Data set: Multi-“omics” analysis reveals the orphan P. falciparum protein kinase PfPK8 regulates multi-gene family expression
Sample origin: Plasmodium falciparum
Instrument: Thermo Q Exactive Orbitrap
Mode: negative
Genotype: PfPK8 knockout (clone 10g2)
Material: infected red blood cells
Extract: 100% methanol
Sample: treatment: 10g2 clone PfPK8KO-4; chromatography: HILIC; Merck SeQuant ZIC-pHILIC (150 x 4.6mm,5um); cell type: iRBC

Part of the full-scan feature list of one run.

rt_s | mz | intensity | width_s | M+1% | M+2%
762 | 150.033 | 2.3e5 | 12 | - | -
762 | 96.963 | 2.2e5 | 7 | - | -
762 | 128.892 | 1.1e5 | 18 | - | -
762 | 152.030 | 8.8e4 | 10 | - | -
762 | 306.013 | 6.4e4 | 43 | - | -
763 | 98.974 | 3.4e5 | 13 | - | -
763 | 97.973 | 2.8e5 | 36 | 5 | -
763 | 196.065 | 1.9e5 | 37 | - | -
763 | 98.961 | 1.2e5 | 11 | - | -
763 | 237.062 | 8.1e4 | 14 | - | -
763 | 197.033 | 6.3e4 | 13 | - | -
764 | 201.088 | 3.9e5 | 15 | 9 | -
764 | 528.738 | 1.5e5 | 15 | - | -
764 | 374.132 | 1.2e5 | 13 | - | -
764 | 207.979 | 9.8e4 | 10 | - | -
764 | 96.980 | 8.8e4 | 11 | - | -
764 | 209.976 | 6.5e4 | 9 | - | -
765 | 459.119 | 7.6e4 | 9 | - | -
766 | 112.979 | 4.7e5 | 9 | - | -
766 | 96.964 | 3.1e5 | 13 | - | -
766 | 347.059 | 1.3e5 | 25 | - | -
766 | 786.530 | 1.1e5 | 131 | - | -
766 | 473.200 | 7.9e4 | 16 | - | -
766 | 130.957 | 6.9e4 | 12 | - | -
766 | 802.511 | 6.8e4 | 6 | - | -
767 | 96.977 | 4.6e5 | 17 | - | -
767 | 112.974 | 3.4e5 | 11 | - | -
767 | 110.899 | 1.6e5 | 36 | - | -
767 | 112.999 | 1.4e5 | 15 | - | -
767 | 650.139 | 1.3e5 | 37 | - | -
767 | 114.990 | 1.3e5 | 40 | - | -
767 | 112.972 | 1.3e5 | 14 | - | -
767 | 377.114 | 1.3e5 | 9 | - | -
767 | 347.103 | 1.2e5 | 13 | - | -
767 | 698.079 | 1.1e5 | 28 | - | -
767 | 311.169 | 8.1e4 | 137 | - | -
767 | 134.943 | 7.9e4 | 25 | - | -
767 | 379.008 | 6.1e4 | 10 | - | -
767 | 96.958 | 6.0e4 | 8 | - | -
768 | 108.902 | 2.4e5 | 35 | - | -
768 | 218.040 | 2.2e5 | 10 | - | -
768 | 154.062 | 1.3e5 | 37 | - | -
768 | 157.051 | 6.5e4 | 14 | - | -
768 | 417.162 | 6.1e4 | 13 | - | -
768 | 404.014 | 5.9e4 | 14 | - | -
768 | 278.164 | 5.7e4 | 8 | - | -
768 | 529.190 | 5.5e4 | 7 | - | -
768 | 273.146 | 5.1e4 | 9 | - | -
768 | 288.120 | 4.9e4 | 6 | - | -
769 | 231.099 | 4.1e5 | 42 | - | -
769 | 219.045 | 3.8e5 | 41 | - | -
769 | 332.110 | 1.5e5 | 11 | - | -
769 | 158.082 | 1.2e5 | 42 | - | -
769 | 273.121 | 1.0e5 | 11 | - | -
769 | 131.046 | 1.0e5 | 33 | - | -
769 | 228.123 | 1.0e5 | 51 | - | -
769 | 248.033 | 8.8e4 | 15 | - | -
769 | 218.052 | 8.5e4 | 16 | - | -
769 | 700.077 | 5.9e4 | 17 | - | -
769 | 302.099 | 5.3e4 | 11 | - | -
769 | 358.126 | 5.0e4 | 19 | - | -
769 | 187.038 | 4.6e4 | 8 | - | -
770 | 145.051 | 1.9e5 | 56 | - | -
770 | 158.046 | 1.2e5 | 12 | - | -
770 | 187.109 | 1.1e5 | 9 | - | -
770 | 488.236 | 1.0e5 | 56 | - | -
770 | 281.127 | 8.7e4 | 15 | - | -
770 | 507.081 | 8.1e4 | 13 | - | -
770 | 330.077 | 7.9e4 | 8 | - | -
770 | 87.009 | 5.0e4 | 40 | - | -
770 | 272.089 | 4.7e4 | 14 | - | -
771 | 170.833 | 1.2e5 | 47 | - | -
771 | 408.202 | 1.2e5 | 11 | - | -
771 | 383.074 | 1.1e5 | 10 | - | -
771 | 503.301 | 9.9e4 | 13 | - | -
771 | 208.935 | 9.7e4 | 9 | - | -
771 | 242.140 | 8.9e4 | 55 | - | -
771 | 263.070 | 8.3e4 | 14 | - | -
771 | 436.230 | 6.6e4 | 9 | - | -
771 | 598.391 | 5.6e4 | 7 | - | -
771 | 154.928 | 4.9e4 | 6 | - | -
771 | 313.955 | 4.8e4 | 6 | - | -
772 | 199.805 | 4.7e5 | 5 | - | -
772 | 290.088 | 3.7e5 | 12 | 16 | -
772 | 372.224 | 2.9e5 | 19 | - | -
772 | 245.114 | 1.5e5 | 13 | - | -
772 | 159.066 | 1.5e5 | 25 | - | -
772 | 231.062 | 1.2e5 | 18 | - | -
772 | 276.092 | 1.0e5 | 17 | - | -
772 | 168.836 | 8.1e4 | 11 | - | -
772 | 295.984 | 6.5e4 | 10 | - | -
772 | 311.958 | 5.1e4 | 7 | - | -
772 | 361.092 | 4.8e4 | 9 | - | -
773 | 370.235 | 2.2e5 | 57 | - | -
773 | 202.083 | 1.7e5 | 13 | - | -
773 | 431.153 | 1.2e5 | 15 | - | -
773 | 172.831 | 9.9e4 | 45 | - | -
773 | 224.056 | 8.2e4 | 11 | - | -
773 | 255.996 | 7.8e4 | 8 | - | -
773 | 218.067 | 6.5e4 | 13 | - | -
